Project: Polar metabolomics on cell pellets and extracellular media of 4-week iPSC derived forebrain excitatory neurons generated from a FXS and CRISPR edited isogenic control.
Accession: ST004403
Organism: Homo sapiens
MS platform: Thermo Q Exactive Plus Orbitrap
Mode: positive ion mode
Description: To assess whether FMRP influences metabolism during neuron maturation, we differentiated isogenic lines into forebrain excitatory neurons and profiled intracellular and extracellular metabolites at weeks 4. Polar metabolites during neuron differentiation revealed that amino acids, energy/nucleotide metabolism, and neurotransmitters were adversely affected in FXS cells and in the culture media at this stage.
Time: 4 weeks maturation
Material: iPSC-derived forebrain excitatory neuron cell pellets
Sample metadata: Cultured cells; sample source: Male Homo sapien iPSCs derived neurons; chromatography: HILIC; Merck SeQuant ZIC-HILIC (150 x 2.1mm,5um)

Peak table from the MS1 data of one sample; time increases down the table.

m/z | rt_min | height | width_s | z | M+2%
280.169 | 12.44 | 7.1e4 | 36 | - | -
257.153 | 12.44 | 6.4e4 | 14 | - | -
209.154 | 12.44 | 5.1e4 | 20 | - | -
286.056 | 12.46 | 2.5e5 | 13 | - | -
212.055 | 12.46 | 1.6e5 | 14 | - | -
187.144 | 12.46 | 6.4e4 | 29 | - | -
709.090 | 12.46 | 6.3e4 | 10 | - | -
183.113 | 12.46 | 5.3e4 | 9 | - | -
180.138 | 12.46 | 3.7e4 | 10 | - | -
687.112 | 12.48 | 2.7e5 | 14 | - | -
138.069 | 12.48 | 2.3e5 | 17 | - | -
140.037 | 12.48 | 1.5e5 | 42 | - | -
147.118 | 12.48 | 1.3e5 | 12 | - | -
186.149 | 12.48 | 4.8e4 | 13 | - | -
191.103 | 12.51 | 7.1e5 | 20 | 1 | -
194.085 | 12.51 | 4.1e5 | 78 | - | -
89.098 | 12.51 | 3.3e5 | 17 | - | -
173.129 | 12.51 | 2.0e5 | 17 | - | -
258.110 | 12.51 | 9.7e4 | 17 | - | -
490.151 | 12.51 | 8.1e4 | 10 | - | -
401.050 | 12.51 | 7.1e4 | 19 | - | -
297.242 | 12.51 | 5.3e4 | 10 | - | -
143.118 | 12.51 | 5.1e4 | 26 | - | -
129.102 | 12.53 | 8.3e5 | 23 | 1 | -
136.062 | 12.53 | 7.0e5 | 6 | - | -
152.107 | 12.53 | 8.4e4 | 45 | - | -
315.188 | 12.53 | 6.9e4 | 13 | - | -
182.093 | 12.53 | 6.7e4 | 32 | - | -
159.076 | 12.53 | 6.2e4 | 14 | - | -
127.062 | 12.53 | 6.0e4 | 25 | - | -
110.097 | 12.53 | 3.9e4 | 13 | - | -
368.221 | 12.56 | 8.3e5 | 14 | 1 | -
214.091 | 12.56 | 6.4e5 | 43 | 1 | -
101.108 | 12.56 | 1.3e5 | 22 | - | -
281.164 | 12.56 | 1.1e5 | 23 | - | -
168.069 | 12.56 | 1.1e5 | 35 | - | -
212.085 | 12.56 | 9.1e4 | 23 | - | -
303.202 | 12.56 | 8.7e4 | 23 | - | -
120.056 | 12.56 | 8.0e4 | 29 | - | -
213.094 | 12.56 | 7.9e4 | 33 | - | -
209.165 | 12.56 | 5.5e4 | 20 | - | -
269.169 | 12.56 | 5.5e4 | 19 | - | -
203.184 | 12.56 | 5.3e4 | 14 | - | -
226.086 | 12.56 | 5.2e4 | 10 | - | -
182.024 | 12.56 | 5.0e4 | 32 | - | -
164.082 | 12.56 | 5.0e4 | 23 | - | -
170.129 | 12.56 | 3.9e4 | 10 | - | -
136.107 | 12.58 | 6.5e5 | 19 | - | -
112.076 | 12.58 | 1.6e5 | 41 | - | -
212.106 | 12.58 | 9.5e4 | 12 | - | -
251.135 | 12.58 | 9.2e4 | 20 | - | -
364.220 | 12.58 | 6.5e4 | 10 | - | -
150.027 | 12.58 | 5.7e4 | 17 | - | -
258.243 | 12.58 | 4.8e4 | 23 | - | -
328.296 | 12.58 | 4.5e4 | 17 | - | -
86.097 | 12.60 | 5.4e5 | 30 | - | -
99.092 | 12.60 | 1.3e5 | 29 | - | -
271.143 | 12.60 | 1.3e5 | 19 | - | -
210.109 | 12.60 | 7.9e4 | 20 | - | -
147.121 | 12.60 | 6.9e4 | 6 | - | -
383.217 | 12.60 | 6.7e4 | 97 | - | -
185.184 | 12.60 | 6.4e4 | 20 | - | -
337.170 | 12.60 | 6.3e4 | 7 | - | -
188.128 | 12.60 | 5.5e4 | 12 | - | -
398.233 | 12.60 | 5.3e4 | 30 | - | -
170.092 | 12.60 | 4.9e4 | 10 | - | -
217.191 | 12.60 | 4.9e4 | 12 | - | -
174.149 | 12.60 | 4.6e4 | 22 | - | -
136.062 | 12.63 | 6.7e5 | 6 | - | -
234.077 | 12.63 | 5.4e5 | 30 | 1 | -
250.051 | 12.63 | 3.9e5 | 15 | - | -
191.077 | 12.63 | 3.6e5 | 20 | - | -
169.095 | 12.63 | 2.2e5 | 19 | - | -
260.072 | 12.63 | 1.2e5 | 23 | - | -
209.075 | 12.63 | 1.2e5 | 22 | - | -
178.059 | 12.63 | 1.2e5 | 16 | - | -
231.069 | 12.63 | 1.2e5 | 17 | - | -
289.041 | 12.63 | 7.8e4 | 22 | - | -
249.067 | 12.63 | 7.7e4 | 16 | - | -
228.171 | 12.63 | 6.8e4 | 38 | - | -
105.034 | 12.63 | 6.4e4 | 86 | - | -
115.070 | 12.63 | 6.3e4 | 43 | - | -
267.059 | 12.63 | 5.8e4 | 20 | - | -
83.050 | 12.63 | 5.4e4 | 36 | - | -
212.106 | 12.65 | 7.7e4 | 22 | - | -
289.053 | 12.65 | 6.4e4 | 12 | - | -
179.118 | 12.65 | 6.1e4 | 19 | - | -
148.087 | 12.65 | 5.9e4 | 22 | - | -
206.104 | 12.65 | 5.8e4 | 182 | - | -
221.074 | 12.65 | 5.5e4 | 16 | - | -
129.074 | 12.65 | 5.2e4 | 12 | - | -
189.123 | 12.65 | 5.0e4 | 7 | - | -
149.082 | 12.65 | 4.5e4 | 23 | - | -
107.071 | 12.68 | 4.6e4 | 6 | - | -
212.165 | 12.68 | 4.5e4 | 7 | - | -
311.035 | 12.70 | 8.2e4 | 16 | - | -
314.269 | 12.70 | 4.8e4 | 30 | - | -
84.056 | 12.70 | 4.0e4 | 13 | - | -
74.102 | 12.70 | 3.9e4 | 12 | - | -
416.373 | 12.73 | 4.1e5 | 389 | - | -
197.129 | 12.73 | 7.3e4 | 38 | - | -
201.160 | 12.73 | 5.8e4 | 36 | - | -
228.123 | 12.73 | 5.3e4 | 12 | - | -
216.123 | 12.73 | 4.9e4 | 87 | - | -
192.138 | 12.73 | 3.7e4 | 16 | - | -
339.264 | 12.75 | 2.7e5 | 373 | - | -
132.150 | 12.75 | 6.1e4 | 10 | - | -
388.181 | 12.75 | 5.4e4 | 12 | - | -
211.108 | 12.75 | 5.4e4 | 54 | - | -
508.003 | 12.75 | 5.0e4 | 25 | - | -
134.072 | 12.75 | 4.7e4 | 48 | - | -
198.149 | 12.75 | 4.4e4 | 13 | - | -
167.093 | 12.75 | 4.3e4 | 16 | - | -
365.207 | 12.75 | 4.2e4 | 16 | - | -
145.170 | 12.75 | 4.1e4 | 17 | - | -
105.074 | 12.75 | 4.0e4 | 15 | - | -
205.004 | 12.75 | 3.7e4 | 7 | - | -
149.096 | 12.75 | 3.4e4 | 10 | - | -
168.077 | 12.77 | 6.8e4 | 43 | - | -
129.055 | 12.77 | 5.3e4 | 22 | - | -
117.091 | 12.77 | 4.4e4 | 10 | - | -
389.345 | 12.77 | 3.8e4 | 22 | - | -
103.087 | 12.80 | 5.3e4 | 13 | - | -
195.113 | 12.80 | 4.2e4 | 22 | - | -
178.108 | 12.80 | 3.7e4 | 12 | - | -
779.516 | 12.82 | 6.0e4 | 17 | - | -
300.892 | 12.82 | 4.4e4 | 23 | - | -
183.113 | 12.82 | 4.0e4 | 13 | - | -
79.022 | 12.87 | 4.7e5 | 62 | - | -
175.110 | 12.87 | 2.5e5 | 26 | - | -
175.108 | 12.87 | 1.4e5 | 7 | - | -
165.071 | 12.87 | 6.6e4 | 20 | - | -
98.985 | 12.87 | 3.9e4 | 9 | - | -
83.061 | 12.89 | 6.8e5 | 10 | - | -
157.108 | 12.89 | 8.6e4 | 9 | - | -
311.269 | 12.89 | 4.7e4 | 10 | - | -
182.118 | 12.89 | 4.7e4 | 7 | - | -
254.175 | 12.89 | 4.4e4 | 13 | - | -
225.123 | 12.89 | 3.6e4 | 16 | - | -
126.078 | 12.89 | 3.6e4 | 10 | - | -
142.948 | 12.92 | 3.7e5 | 26 | - | -
181.031 | 12.92 | 5.2e4 | 9 | - | -
368.196 | 12.92 | 5.2e4 | 12 | - | -
185.128 | 12.92 | 4.6e4 | 38 | - | -
172.147 | 12.92 | 4.1e4 | 14 | - | -
160.116 | 12.92 | 3.5e4 | 9 | - | -
135.117 | 12.92 | 3.1e4 | 10 | - | -
79.022 | 12.94 | 5.1e5 | 212 | - | -
183.975 | 12.94 | 1.5e5 | 132 | - | -
254.092 | 12.94 | 5.6e4 | 22 | - | -
244.033 | 12.94 | 4.3e4 | 19 | - | -
232.181 | 12.94 | 4.1e4 | 16 | - | -
235.180 | 12.94 | 3.5e4 | 6 | - | -
146.165 | 12.97 | 6.5e4 | 45 | - | -
127.050 | 12.97 | 5.6e4 | 16 | - | -
373.055 | 12.97 | 4.3e4 | 10 | - | -
147.113 | 12.99 | 8.4e5 | 14 | - | -
386.207 | 12.99 | 7.9e5 | 20 | 1 | -
120.066 | 12.99 | 7.6e5 | 6 | - | -
147.077 | 12.99 | 5.7e5 | 6 | - | -
219.109 | 12.99 | 5.0e5 | 20 | 1 | -
148.060 | 12.99 | 2.9e5 | 9 | - | -
130.050 | 12.99 | 2.8e5 | 6 | - | -
133.080 | 12.99 | 2.3e5 | 6 | - | -
162.113 | 12.99 | 2.3e5 | 9 | - | -
97.992 | 12.99 | 2.3e5 | 231 | - | -
396.227 | 12.99 | 2.1e5 | 25 | - | -
164.070 | 12.99 | 1.1e5 | 7 | - | -
241.065 | 12.99 | 8.7e4 | 20 | - | -
252.159 | 12.99 | 8.0e4 | 9 | - | -
131.129 | 12.99 | 7.8e4 | 20 | - | -
97.065 | 12.99 | 7.2e4 | 33 | - | -
86.097 | 13.02 | 6.6e5 | 7 | - | -
158.093 | 13.02 | 5.2e5 | 28 | 1 | -
317.060 | 13.02 | 1.5e5 | 23 | - | -
235.057 | 13.02 | 7.2e4 | 16 | - | -
191.180 | 13.02 | 4.8e4 | 17 | - | -
176.116 | 13.04 | 9.1e5 | 25 | 1 | -
130.098 | 13.04 | 6.6e5 | 28 | - | -
349.231 | 13.04 | 1.7e5 | 13 | - | -
157.109 | 13.04 | 1.5e5 | 17 | - | -
213.075 | 13.04 | 1.1e5 | 17 | - | -
295.078 | 13.04 | 1.0e5 | 17 | - | -
114.103 | 13.04 | 1.0e5 | 17 | - | -
182.136 | 13.04 | 9.4e4 | 19 | - | -
371.212 | 13.04 | 6.7e4 | 13 | - | -
164.113 | 13.04 | 5.8e4 | 22 | - | -
105.111 | 13.04 | 5.4e4 | 29 | - | -
174.149 | 13.04 | 5.2e4 | 90 | - | -
175.127 | 13.06 | 4.7e5 | 28 | - | -
175.113 | 13.06 | 4.4e5 | 19 | - | -
179.090 | 13.06 | 1.1e5 | 19 | - | -
392.227 | 13.06 | 7.4e4 | 22 | - | -
339.042 | 13.06 | 6.8e4 | 26 | - | -
339.029 | 13.06 | 5.7e4 | 20 | - | -
228.171 | 13.06 | 3.9e4 | 19 | - | -
219.083 | 13.09 | 4.2e5 | 20 | - | -
180.136 | 13.09 | 3.2e5 | 23 | - | -
238.115 | 13.09 | 1.8e5 | 19 | - | -
237.081 | 13.09 | 1.3e5 | 22 | - | -
203.121 | 13.09 | 1.1e5 | 19 | - | -
230.125 | 13.09 | 9.4e4 | 32 | - | -
114.105 | 13.09 | 5.2e4 | 33 | - | -
221.074 | 13.09 | 4.6e4 | 10 | - | -
395.037 | 13.09 | 4.5e4 | 14 | - | -
225.129 | 13.09 | 4.5e4 | 19 | - | -
254.175 | 13.11 | 6.3e4 | 61 | - | -
317.047 | 13.11 | 6.0e4 | 25 | - | -
168.102 | 13.11 | 5.9e4 | 243 | - | -
115.070 | 13.11 | 5.6e4 | 9 | - | -
259.075 | 13.11 | 5.5e4 | 19 | - | -
326.280 | 13.11 | 4.5e4 | 28 | - | -
96.064 | 13.11 | 4.1e4 | 19 | - | -
203.184 | 13.11 | 3.6e4 | 19 | - | -
74.095 | 13.14 | 6.5e4 | 19 | - | -
159.100 | 13.14 | 6.2e4 | 58 | - | -
183.113 | 13.14 | 4.7e4 | 19 | - | -
106.052 | 13.14 | 4.5e4 | 23 | - | -
234.149 | 13.14 | 4.0e4 | 26 | - | -
118.087 | 13.16 | 8.2e5 | 7 | - | -
175.195 | 13.16 | 5.4e4 | 19 | - | -
197.092 | 13.16 | 4.1e4 | 61 | - | -
258.243 | 13.16 | 3.8e4 | 7 | - | -
83.050 | 13.18 | 4.6e4 | 137 | - | -
116.082 | 13.18 | 4.5e4 | 9 | - | -
190.144 | 13.18 | 4.5e4 | 22 | - | -
235.181 | 13.18 | 4.4e4 | 15 | - | -
122.060 | 13.18 | 4.1e4 | 23 | - | -
311.269 | 13.18 | 3.9e4 | 26 | - | -
135.117 | 13.21 | 6.2e4 | 22 | - | -
340.884 | 13.21 | 5.0e4 | 68 | - | -
389.345 | 13.21 | 3.9e4 | 9 | - | -
167.093 | 13.21 | 3.8e4 | 20 | - | -
200.237 | 13.21 | 3.1e4 | 12 | - | -
70.066 | 13.23 | 4.3e5 | 10 | - | -
209.139 | 13.23 | 4.7e4 | 26 | - | -
162.929 | 13.26 | 4.8e4 | 15 | - | -
179.118 | 13.26 | 4.0e4 | 23 | - | -
373.321 | 13.26 | 3.6e4 | 10 | - | -
198.149 | 13.26 | 3.4e4 | 12 | - | -
226.180 | 13.28 | 3.9e4 | 13 | - | -
149.096 | 13.31 | 4.9e4 | 64 | - | -
158.922 | 13.33 | 5.6e4 | 125 | - | -
152.057 | 13.33 | 4.5e4 | 79 | - | -
103.076 | 13.33 | 3.6e4 | 9 | - | -
285.200 | 13.33 | 2.8e4 | 13 | - | -
167.118 | 13.35 | 5.0e4 | 25 | - | -
194.154 | 13.35 | 4.5e4 | 94 | - | -
302.966 | 13.35 | 4.0e4 | 10 | - | -
157.989 | 13.35 | 3.9e4 | 29 | - | -
195.113 | 13.35 | 3.8e4 | 15 | - | -
136.112 | 13.35 | 3.5e4 | 32 | - | -
205.004 | 13.38 | 4.9e4 | 17 | - | -
244.033 | 13.38 | 4.7e4 | 119 | - | -
102.067 | 13.38 | 4.4e4 | 52 | - | -
225.196 | 13.38 | 4.0e4 | 13 | - | -
137.065 | 13.38 | 4.0e4 | 20 | - | -
265.112 | 13.38 | 3.9e4 | 12 | - | -
170.081 | 13.38 | 3.8e4 | 51 | - | -
230.175 | 13.38 | 3.5e4 | 15 | - | -
199.015 | 13.38 | 3.2e4 | 9 | - | -
454.870 | 13.38 | 3.1e4 | 7 | - | -
303.921 | 13.40 | 6.3e4 | 119 | - | -
164.107 | 13.40 | 4.8e4 | 48 | - | -
375.937 | 13.40 | 3.6e4 | 32 | - | -
264.889 | 13.40 | 3.4e4 | 10 | - | -
242.999 | 13.43 | 8.1e4 | 166 | - | -
106.053 | 13.43 | 3.6e4 | 12 | - | -
188.092 | 13.43 | 3.3e4 | 7 | - | -
189.135 | 13.45 | 1.3e5 | 19 | - | -
252.163 | 13.45 | 9.3e4 | 19 | - | -
115.051 | 13.45 | 4.0e4 | 48 | - | -
365.207 | 13.45 | 4.0e4 | 7 | - | -
134.072 | 13.45 | 3.2e4 | 12 | - | -
159.077 | 13.48 | 4.0e4 | 19 | - | -
113.104 | 13.48 | 3.9e4 | 25 | - | -
215.103 | 13.48 | 3.6e4 | 12 | - | -
112.087 | 13.50 | 6.6e5 | 76 | - | -
142.948 | 13.50 | 5.1e5 | 194 | - | -
242.907 | 13.50 | 8.9e4 | 115 | - | -
186.149 | 13.50 | 3.7e4 | 17 | - | -
163.087 | 13.50 | 3.5e4 | 20 | - | -
203.007 | 13.52 | 2.6e5 | 182 | - | -
165.068 | 13.52 | 1.3e5 | 212 | - | -
290.269 | 13.52 | 5.6e4 | 31 | - | -
300.892 | 13.52 | 5.6e4 | 52 | - | -
132.150 | 13.52 | 3.5e4 | 13 | - | -
76.040 | 13.52 | 3.4e4 | 25 | - | -
220.206 | 13.52 | 3.3e4 | 17 | - | -
358.233 | 13.55 | 3.8e4 | 12 | - | -
232.170 | 13.57 | 5.1e4 | 87 | - | -
217.191 | 13.57 | 4.3e4 | 19 | - | -
171.077 | 13.57 | 4.1e4 | 44 | - | -
161.999 | 13.57 | 4.1e4 | 55 | - | -
280.169 | 13.57 | 3.9e4 | 31 | - | -
107.071 | 13.57 | 3.8e4 | 41 | - | -
145.170 | 13.57 | 3.6e4 | 10 | - | -
268.104 | 13.60 | 4.8e4 | 116 | - | -
173.117 | 13.60 | 3.7e4 | 10 | - | -
212.106 | 13.62 | 4.7e4 | 13 | - | -
281.164 | 13.62 | 4.6e4 | 71 | - | -
167.093 | 13.62 | 4.1e4 | 12 | - | -
200.201 | 13.62 | 4.1e4 | 55 | - | -
144.077 | 13.62 | 3.4e4 | 16 | - | -
118.087 | 13.64 | 8.7e5 | 36 | - | -
221.023 | 13.64 | 3.7e4 | 28 | - | -
119.061 | 13.64 | 2.8e4 | 10 | - | -
220.925 | 13.67 | 2.0e5 | 166 | - | -
209.154 | 13.67 | 4.6e4 | 22 | - | -
302.966 | 13.67 | 3.7e4 | 22 | - | -
234.149 | 13.67 | 3.5e4 | 20 | - | -
206.190 | 13.69 | 4.5e4 | 20 | - | -
160.076 | 13.69 | 3.4e4 | 12 | - | -
262.907 | 13.72 | 1.2e5 | 109 | - | -
71.069 | 13.72 | 3.4e4 | 41 | - | -
365.207 | 13.72 | 3.3e4 | 26 | - | -
168.113 | 13.72 | 3.2e4 | 6 | - | -
178.059 | 13.74 | 6.9e4 | 79 | - | -
148.061 | 13.74 | 3.2e4 | 9 | - | -
188.107 | 13.74 | 3.0e4 | 19 | - | -
87.100 | 13.77 | 4.3e4 | 16 | - | -
135.081 | 13.77 | 4.2e4 | 9 | - | -
196.126 | 13.77 | 3.9e4 | 52 | - | -
218.984 | 13.79 | 1.1e5 | 141 | - | -
163.098 | 13.79 | 4.3e4 | 41 | - | -
146.165 | 13.79 | 4.3e4 | 55 | - | -
103.076 | 13.79 | 4.2e4 | 38 | - | -
122.060 | 13.79 | 4.1e4 | 25 | - | -
127.123 | 13.79 | 4.1e4 | 26 | - | -
153.077 | 13.79 | 3.9e4 | 48 | - | -
105.111 | 13.79 | 3.5e4 | 13 | - | -
203.184 | 13.79 | 3.1e4 | 19 | - | -
74.095 | 13.81 | 6.8e4 | 23 | - | -
183.102 | 13.81 | 4.8e4 | 28 | - | -
183.113 | 13.81 | 3.8e4 | 25 | - | -
201.973 | 13.84 | 1.5e5 | 176 | - | -
133.105 | 13.84 | 7.2e4 | 161 | - | -
235.181 | 13.84 | 4.9e4 | 80 | - | -
164.107 | 13.84 | 4.2e4 | 39 | - | -
112.040 | 13.84 | 3.4e4 | 16 | - | -
137.107 | 13.86 | 4.0e4 | 38 | - | -
105.074 | 13.86 | 3.9e4 | 29 | - | -
182.081 | 13.86 | 3.8e4 | 29 | - | -
160.116 | 13.89 | 4.4e4 | 61 | - | -
134.072 | 13.89 | 3.9e4 | 25 | - | -
228.171 | 13.89 | 3.3e4 | 13 | - | -
145.934 | 13.91 | 6.0e4 | 137 | - | -
508.003 | 13.91 | 3.5e4 | 28 | - | -
261.952 | 13.91 | 3.3e4 | 42 | - | -
284.889 | 13.94 | 5.3e4 | 67 | - | -
157.989 | 13.94 | 4.4e4 | 106 | - | -
202.886 | 13.94 | 3.8e4 | 12 | - | -
160.901 | 13.94 | 3.5e4 | 15 | - | -
150.113 | 13.94 | 3.4e4 | 17 | - | -
212.106 | 13.94 | 3.3e4 | 10 | - | -
211.108 | 13.96 | 3.5e4 | 10 | - | -
166.065 | 13.98 | 1.7e5 | 337 | - | -
145.108 | 13.98 | 8.6e4 | 26 | - | -
204.923 | 13.98 | 5.3e4 | 119 | - | -
200.165 | 13.98 | 4.3e4 | 12 | - | -
223.955 | 14.01 | 1.7e5 | 162 | - | -
87.100 | 14.01 | 3.9e4 | 22 | - | -
292.908 | 14.01 | 3.5e4 | 10 | - | -
111.075 | 14.01 | 3.4e4 | 31 | - | -
84.064 | 14.03 | 5.0e4 | 131 | - | -
209.154 | 14.03 | 4.6e4 | 39 | - | -
106.053 | 14.03 | 3.8e4 | 34 | - | -
244.191 | 14.03 | 3.5e4 | 16 | - | -
105.111 | 14.03 | 3.4e4 | 9 | - | -
388.181 | 14.06 | 4.8e4 | 50 | - | -
162.097 | 14.06 | 4.6e4 | 55 | - | -
214.253 | 14.06 | 3.3e4 | 10 | - | -
235.080 | 14.06 | 3.1e4 | 25 | - | -
239.932 | 14.08 | 6.9e4 | 179 | - | -
173.117 | 14.08 | 3.4e4 | 10 | - | -
225.196 | 14.11 | 3.3e4 | 13 | - | -
264.889 | 14.11 | 3.2e4 | 13 | - | -
225.952 | 14.11 | 3.1e4 | 16 | - | -
217.950 | 14.13 | 1.0e5 | 141 | - | -
115.051 | 14.13 | 4.2e4 | 10 | - | -
212.087 | 14.13 | 4.0e4 | 17 | - | -
175.131 | 14.13 | 4.0e4 | 13 | - | -
216.123 | 14.13 | 3.8e4 | 13 | - | -
219.983 | 14.13 | 3.3e4 | 15 | - | -
198.149 | 14.15 | 4.0e4 | 12 | - | -
230.175 | 14.15 | 3.9e4 | 67 | - | -
105.070 | 14.15 | 3.5e4 | 39 | - | -
180.904 | 14.18 | 1.1e5 | 143 | - | -
326.280 | 14.18 | 4.7e4 | 130 | - | -
117.091 | 14.18 | 4.4e4 | 89 | - | -
192.102 | 14.18 | 4.3e4 | 12 | - | -
164.092 | 14.18 | 3.9e4 | 13 | - | -
181.122 | 14.18 | 3.8e4 | 20 | - | -
167.093 | 14.18 | 3.7e4 | 23 | - | -
141.091 | 14.18 | 3.3e4 | 9 | - | -
185.128 | 14.18 | 3.2e4 | 13 | - | -
197.009 | 14.20 | 7.1e4 | 154 | - | -
78.956 | 14.20 | 5.1e4 | 63 | - | -
183.113 | 14.20 | 3.9e4 | 29 | - | -
113.104 | 14.20 | 3.3e4 | 26 | - | -
